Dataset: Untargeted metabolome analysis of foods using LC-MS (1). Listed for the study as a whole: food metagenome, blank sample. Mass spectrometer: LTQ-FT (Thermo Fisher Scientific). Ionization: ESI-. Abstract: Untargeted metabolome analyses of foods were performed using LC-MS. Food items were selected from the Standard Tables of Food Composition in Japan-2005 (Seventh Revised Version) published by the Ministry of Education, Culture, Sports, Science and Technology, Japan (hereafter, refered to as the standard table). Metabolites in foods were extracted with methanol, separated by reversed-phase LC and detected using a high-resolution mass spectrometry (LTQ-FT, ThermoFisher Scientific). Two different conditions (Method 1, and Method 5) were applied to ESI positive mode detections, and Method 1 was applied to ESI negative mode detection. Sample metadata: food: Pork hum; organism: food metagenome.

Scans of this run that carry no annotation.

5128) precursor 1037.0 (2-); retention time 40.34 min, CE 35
mz 838.9 abund 154
mz 860.8 abund 234
mz 951.8 abund 159
mz 966.0 abund 137
mz 966.7 abund 527
mz 973.1 abund 169
mz 973.7 abund 235
mz 979.3 abund 130
mz 980.1 abund 143
mz 988.4 abund 805
mz 989.1 abund 259
mz 993.8 abund 98
mz 1006.4 abund 161
mz 1007.2 abund 166
mz 1015.0 abund 333
mz 1015.7 abund 999
mz 1022.4 abund 247
mz 1988.6 abund 153

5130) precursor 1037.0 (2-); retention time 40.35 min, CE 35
mz 838.7 abund 140
mz 860.8 abund 212
mz 942.1 abund 47
mz 944.3 abund 72
mz 951.3 abund 175
mz 957.3 abund 144
mz 966.2 abund 540
mz 973.2 abund 308
mz 979.7 abund 148
mz 985.0 abund 46
mz 988.3 abund 752
mz 993.2 abund 86
mz 1000.3 abund 68
mz 1006.3 abund 128
mz 1007.0 abund 63
mz 1015.2 abund 999
mz 1019.3 abund 52
mz 1022.3 abund 278

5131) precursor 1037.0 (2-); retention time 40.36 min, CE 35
mz 838.4 abund 149
mz 860.5 abund 202
mz 941.9 abund 49
mz 943.9 abund 82
mz 944.6 abund 48
mz 951.0 abund 147
mz 957.3 abund 222
mz 966.1 abund 488
mz 973.0 abund 271
mz 979.2 abund 290
mz 988.1 abund 947
mz 993.3 abund 85
mz 1000.0 abund 65
mz 1006.3 abund 211
mz 1013.2 abund 63
mz 1015.1 abund 999
mz 1018.5 abund 69
mz 1022.1 abund 328

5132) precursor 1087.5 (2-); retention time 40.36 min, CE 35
mz 889.2 abund 74
mz 911.0 abund 95
mz 979.8 abund 76
mz 994.8 abund 83
mz 1001.8 abund 137
mz 1015.0 abund 67
mz 1016.8 abund 396
mz 1023.8 abund 174
mz 1029.8 abund 138
mz 1035.0 abund 50
mz 1037.3 abund 63
mz 1038.8 abund 476
mz 1043.7 abund 92
mz 1051.1 abund 66
mz 1056.9 abund 154
mz 1063.9 abund 50
mz 1065.7 abund 999
mz 1072.8 abund 228

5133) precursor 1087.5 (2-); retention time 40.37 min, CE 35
mz 889.0 abund 129
mz 911.0 abund 186
mz 979.4 abund 84
mz 994.6 abund 149
mz 1001.5 abund 192
mz 1007.8 abund 102
mz 1014.8 abund 98
mz 1016.5 abund 557
mz 1023.6 abund 195
mz 1029.5 abund 136
mz 1037.1 abund 127
mz 1038.6 abund 663
mz 1043.4 abund 183
mz 1050.4 abund 97
mz 1056.8 abund 280
mz 1065.5 abund 999
mz 1069.3 abund 98
mz 1072.6 abund 295

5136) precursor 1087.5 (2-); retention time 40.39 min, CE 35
mz 889.2 abund 97
mz 910.9 abund 56
mz 911.6 abund 61
mz 994.8 abund 136
mz 1001.8 abund 150
mz 1007.9 abund 80
mz 1014.8 abund 78
mz 1016.8 abund 390
mz 1023.8 abund 202
mz 1029.5 abund 54
mz 1030.2 abund 98
mz 1037.3 abund 90
mz 1038.7 abund 658
mz 1043.8 abund 109
mz 1056.9 abund 182
mz 1057.6 abund 55
mz 1065.7 abund 999
mz 1072.8 abund 273

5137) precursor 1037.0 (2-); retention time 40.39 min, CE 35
mz 838.5 abund 185
mz 860.6 abund 194
mz 944.2 abund 140
mz 951.1 abund 178
mz 957.2 abund 170
mz 966.0 abund 531
mz 966.6 abund 70
mz 973.2 abund 300
mz 979.2 abund 235
mz 988.0 abund 742
mz 988.7 abund 141
mz 993.1 abund 101
mz 1000.1 abund 87
mz 1006.3 abund 204
mz 1013.2 abund 80
mz 1015.0 abund 999
mz 1015.7 abund 77
mz 1022.1 abund 274

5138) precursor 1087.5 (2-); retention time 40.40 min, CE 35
mz 889.1 abund 85
mz 902.0 abund 63
mz 910.9 abund 88
mz 994.5 abund 96
mz 1001.6 abund 123
mz 1016.5 abund 477
mz 1023.6 abund 170
mz 1029.7 abund 203
mz 1037.1 abund 61
mz 1038.6 abund 367
mz 1039.2 abund 68
mz 1043.6 abund 116
mz 1050.5 abund 83
mz 1056.7 abund 239
mz 1063.7 abund 79
mz 1065.5 abund 999
mz 1069.4 abund 65
mz 1072.6 abund 347

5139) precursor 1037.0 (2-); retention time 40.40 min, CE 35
mz 838.7 abund 143
mz 851.7 abund 42
mz 860.7 abund 238
mz 942.3 abund 63
mz 944.3 abund 114
mz 951.3 abund 154
mz 957.1 abund 66
mz 957.8 abund 66
mz 966.2 abund 395
mz 973.3 abund 213
mz 979.4 abund 149
mz 988.3 abund 672
mz 993.3 abund 115
mz 1000.2 abund 58
mz 1006.3 abund 124
mz 1007.0 abund 69
mz 1015.2 abund 999
mz 1022.2 abund 264

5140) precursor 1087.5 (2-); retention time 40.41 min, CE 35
mz 911.3 abund 116
mz 994.8 abund 90
mz 1001.9 abund 126
mz 1008.0 abund 99
mz 1016.0 abund 76
mz 1016.9 abund 374
mz 1017.6 abund 77
mz 1023.9 abund 159
mz 1030.1 abund 81
mz 1037.3 abund 93
mz 1038.8 abund 526
mz 1039.7 abund 120
mz 1044.1 abund 92
mz 1056.9 abund 92
mz 1057.7 abund 131
mz 1065.8 abund 999
mz 1066.6 abund 194
mz 1072.8 abund 191

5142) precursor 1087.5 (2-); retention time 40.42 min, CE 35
mz 889.2 abund 127
mz 911.2 abund 163
mz 979.8 abund 52
mz 994.8 abund 96
mz 1001.9 abund 141
mz 1008.3 abund 101
mz 1014.9 abund 84
mz 1016.8 abund 430
mz 1023.6 abund 83
mz 1024.2 abund 86
mz 1030.0 abund 130
mz 1038.8 abund 542
mz 1043.5 abund 73
mz 1050.9 abund 65
mz 1057.2 abund 171
mz 1063.9 abund 67
mz 1065.7 abund 999
mz 1072.8 abund 238

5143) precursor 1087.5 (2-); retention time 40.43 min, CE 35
mz 889.0 abund 104
mz 911.0 abund 156
mz 979.5 abund 101
mz 994.6 abund 161
mz 1001.6 abund 145
mz 1007.7 abund 111
mz 1014.9 abund 74
mz 1016.6 abund 554
mz 1023.7 abund 232
mz 1029.8 abund 169
mz 1038.6 abund 620
mz 1039.2 abund 69
mz 1043.5 abund 120
mz 1050.5 abund 93
mz 1056.8 abund 257
mz 1063.8 abund 94
mz 1065.5 abund 999
mz 1072.5 abund 280

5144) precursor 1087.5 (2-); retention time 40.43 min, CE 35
mz 889.3 abund 96
mz 911.2 abund 111
mz 994.8 abund 98
mz 1001.8 abund 136
mz 1015.1 abund 117
mz 1016.5 abund 269
mz 1017.3 abund 474
mz 1023.7 abund 232
mz 1029.8 abund 158
mz 1038.5 abund 303
mz 1039.3 abund 551
mz 1043.8 abund 152
mz 1056.9 abund 181
mz 1057.8 abund 149
mz 1065.8 abund 999
mz 1066.5 abund 298
mz 1072.5 abund 125
mz 1073.3 abund 215

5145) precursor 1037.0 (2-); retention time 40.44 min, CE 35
mz 839.2 abund 126
mz 861.3 abund 195
mz 951.2 abund 118
mz 958.2 abund 91
mz 966.3 abund 467
mz 967.0 abund 198
mz 973.2 abund 161
mz 973.8 abund 272
mz 979.4 abund 175
mz 980.2 abund 130
mz 988.5 abund 825
mz 989.1 abund 248
mz 1006.3 abund 113
mz 1007.2 abund 164
mz 1014.9 abund 248
mz 1015.7 abund 999
mz 1022.4 abund 292
mz 1023.0 abund 155

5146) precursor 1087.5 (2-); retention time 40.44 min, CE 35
mz 889.8 abund 99
mz 912.0 abund 91
mz 995.3 abund 143
mz 1002.4 abund 122
mz 1008.5 abund 91
mz 1016.3 abund 100
mz 1017.4 abund 422
mz 1024.3 abund 189
mz 1030.3 abund 133
mz 1039.3 abund 572
mz 1040.1 abund 116
mz 1051.3 abund 88
mz 1057.4 abund 170
mz 1058.1 abund 117
mz 1064.6 abund 88
mz 1066.3 abund 999
mz 1067.1 abund 179
mz 1073.3 abund 348

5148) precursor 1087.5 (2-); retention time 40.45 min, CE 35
mz 889.3 abund 115
mz 911.8 abund 113
mz 994.8 abund 128
mz 1001.6 abund 111
mz 1002.4 abund 81
mz 1014.8 abund 76
mz 1016.4 abund 208
mz 1017.3 abund 347
mz 1024.3 abund 109
mz 1029.8 abund 130
mz 1030.7 abund 89
mz 1038.8 abund 614
mz 1039.7 abund 166
mz 1043.7 abund 115
mz 1057.1 abund 302
mz 1065.8 abund 999
mz 1066.6 abund 210
mz 1072.8 abund 260

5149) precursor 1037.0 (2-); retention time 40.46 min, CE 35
mz 839.2 abund 91
mz 860.7 abund 205
mz 944.3 abund 79
mz 951.3 abund 106
mz 957.9 abund 99
mz 966.0 abund 230
mz 966.7 abund 391
mz 973.3 abund 239
mz 979.4 abund 157
mz 988.0 abund 312
mz 988.7 abund 570
mz 993.5 abund 53
mz 1000.3 abund 79
mz 1006.6 abund 215
mz 1015.3 abund 999
mz 1016.1 abund 177
mz 1022.2 abund 289
mz 1023.1 abund 64

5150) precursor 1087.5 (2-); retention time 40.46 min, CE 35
mz 911.7 abund 205
mz 995.3 abund 208
mz 1002.8 abund 111
mz 1015.7 abund 112
mz 1017.3 abund 618
mz 1018.1 abund 114
mz 1024.3 abund 189
mz 1030.3 abund 249
mz 1039.0 abund 405
mz 1039.7 abund 567
mz 1044.2 abund 151
mz 1057.3 abund 334
mz 1058.2 abund 161
mz 1064.4 abund 105
mz 1066.0 abund 668
mz 1066.6 abund 999
mz 1070.6 abund 120
mz 1073.3 abund 389

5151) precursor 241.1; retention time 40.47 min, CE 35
mz 197.1 abund 999

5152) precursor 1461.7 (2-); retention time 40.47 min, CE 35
mz 1327.4 abund 77
mz 1336.4 abund 488
mz 1370.9 abund 162
mz 1379.1 abund 70
mz 1379.8 abund 220
mz 1388.2 abund 230
mz 1388.8 abund 285
mz 1397.4 abund 168
mz 1423.0 abund 108
mz 1429.0 abund 115
mz 1432.0 abund 160
mz 1435.0 abund 108
mz 1438.0 abund 423
mz 1438.6 abund 67
mz 1441.0 abund 70
mz 1444.1 abund 999
mz 1446.9 abund 112
mz 1987.9 abund 209

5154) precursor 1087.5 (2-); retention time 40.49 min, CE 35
mz 911.8 abund 127
mz 995.4 abund 149
mz 1002.7 abund 109
mz 1008.7 abund 102
mz 1017.4 abund 442
mz 1018.2 abund 85
mz 1024.4 abund 219
mz 1030.4 abund 151
mz 1039.3 abund 551
mz 1040.1 abund 147
mz 1044.3 abund 91
mz 1051.5 abund 81
mz 1057.5 abund 204
mz 1058.2 abund 120
mz 1066.4 abund 999
mz 1067.1 abund 219
mz 1073.0 abund 99
mz 1073.6 abund 181

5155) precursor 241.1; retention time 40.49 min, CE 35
mz 197.1 abund 999

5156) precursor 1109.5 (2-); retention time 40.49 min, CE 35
mz 1014.9 abund 186
mz 1021.3 abund 228
mz 1030.3 abund 410
mz 1037.2 abund 303
mz 1038.6 abund 446
mz 1043.1 abund 293
mz 1045.6 abund 234
mz 1051.9 abund 999
mz 1052.6 abund 203
mz 1060.6 abund 900
mz 1061.2 abund 320
mz 1079.2 abund 270
mz 1085.7 abund 440
mz 1087.5 abund 929
mz 1088.1 abund 249
mz 1091.7 abund 295
mz 1094.5 abund 308
mz 1095.2 abund 257

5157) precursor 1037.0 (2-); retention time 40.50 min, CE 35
mz 839.1 abund 180
mz 860.9 abund 152
mz 861.5 abund 116
mz 952.2 abund 101
mz 958.2 abund 139
mz 966.5 abund 315
mz 967.2 abund 318
mz 973.6 abund 174
mz 974.3 abund 174
mz 979.4 abund 102
mz 980.3 abund 134
mz 988.7 abund 905
mz 989.6 abund 182
mz 1006.8 abund 147
mz 1015.7 abund 999
mz 1016.6 abund 160
mz 1022.4 abund 169
mz 1023.2 abund 174

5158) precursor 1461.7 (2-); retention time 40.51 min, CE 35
mz 1296.8 abund 82
mz 1327.7 abund 121
mz 1336.6 abund 671
mz 1371.4 abund 133
mz 1379.7 abund 404
mz 1388.6 abund 601
mz 1389.3 abund 87
mz 1397.6 abund 252
mz 1414.4 abund 102
mz 1423.0 abund 100
mz 1429.3 abund 234
mz 1432.0 abund 216
mz 1435.3 abund 161
mz 1438.3 abund 763
mz 1441.0 abund 102
mz 1444.1 abund 999
mz 1444.7 abund 279
mz 1447.1 abund 139

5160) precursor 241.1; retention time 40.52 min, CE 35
mz 197.1 abund 999

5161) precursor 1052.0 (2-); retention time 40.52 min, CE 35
mz 867.1 abund 50
mz 889.2 abund 168
mz 902.1 abund 92
mz 911.3 abund 233
mz 950.2 abund 47
mz 951.1 abund 57
mz 959.3 abund 162
mz 972.9 abund 78
mz 981.3 abund 380
mz 994.6 abund 137
mz 1001.6 abund 72
mz 1003.0 abund 275
mz 1003.6 abund 193
mz 1008.1 abund 96
mz 1021.0 abund 79
mz 1021.7 abund 137
mz 1030.3 abund 999
mz 1034.3 abund 69

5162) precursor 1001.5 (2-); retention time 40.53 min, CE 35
mz 829.7 abund 68
mz 838.7 abund 210
mz 851.7 abund 95
mz 860.7 abund 300
mz 869.7 abund 65
mz 900.8 abund 87
mz 908.8 abund 100
mz 921.5 abund 95
mz 922.1 abund 89
mz 930.8 abund 403
mz 937.7 abund 66
mz 943.8 abund 212
mz 952.7 abund 647
mz 958.1 abund 89
mz 970.4 abund 62
mz 971.1 abund 198
mz 979.7 abund 999
mz 983.4 abund 75

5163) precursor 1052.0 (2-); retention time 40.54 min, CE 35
mz 858.1 abund 64
mz 880.0 abund 91
mz 889.0 abund 206
mz 902.1 abund 99
mz 911.0 abund 220
mz 938.0 abund 95
mz 951.0 abund 94
mz 959.0 abund 200
mz 959.9 abund 49
mz 972.1 abund 107
mz 981.0 abund 402
mz 994.2 abund 219
mz 1003.0 abund 421
mz 1008.0 abund 131
mz 1021.4 abund 315
mz 1030.0 abund 999
mz 1036.9 abund 79
mz 1370.6 abund 62

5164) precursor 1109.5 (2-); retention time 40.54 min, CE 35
mz 911.1 abund 171
mz 1014.7 abund 143
mz 1029.9 abund 225
mz 1036.7 abund 224
mz 1038.7 abund 473
mz 1042.9 abund 211
mz 1043.8 abund 131
mz 1045.7 abund 248
mz 1051.9 abund 962
mz 1052.6 abund 275
mz 1060.7 abund 999
mz 1079.2 abund 205
mz 1085.7 abund 314
mz 1087.5 abund 771
mz 1088.2 abund 237
mz 1091.4 abund 157
mz 1092.2 abund 185
mz 1094.4 abund 252
